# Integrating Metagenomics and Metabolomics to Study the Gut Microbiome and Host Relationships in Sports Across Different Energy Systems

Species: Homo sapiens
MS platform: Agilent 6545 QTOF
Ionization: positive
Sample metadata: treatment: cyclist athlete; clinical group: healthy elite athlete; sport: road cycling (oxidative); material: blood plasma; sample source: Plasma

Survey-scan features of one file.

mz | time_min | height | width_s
67.998 | 21.23 | 1.5e3 | 23
72.946 | 21.28 | 4.1e3 | 4
165.054 | 21.30 | 1.5e3 | 11
67.935 | 21.32 | 1.1e3 | 6
90.957 | 21.35 | 1.8e3 | 9
116.974 | 21.35 | 1.2e3 | 18
118.098 | 21.35 | 1.2e3 | 8
75.974 | 21.38 | 1.6e3 | 7
346.009 | 21.38 | 1.2e3 | 11
118.097 | 21.48 | 1.1e3 | 17
67.998 | 21.50 | 2.1e3 | 9
72.985 | 21.50 | 1.3e3 | 10
246.861 | 21.53 | 1.1e3 | 10
100.947 | 21.58 | 1.3e3 | 19
90.958 | 21.63 | 1.4e3 | 24
116.973 | 21.75 | 1.5e3 | 13
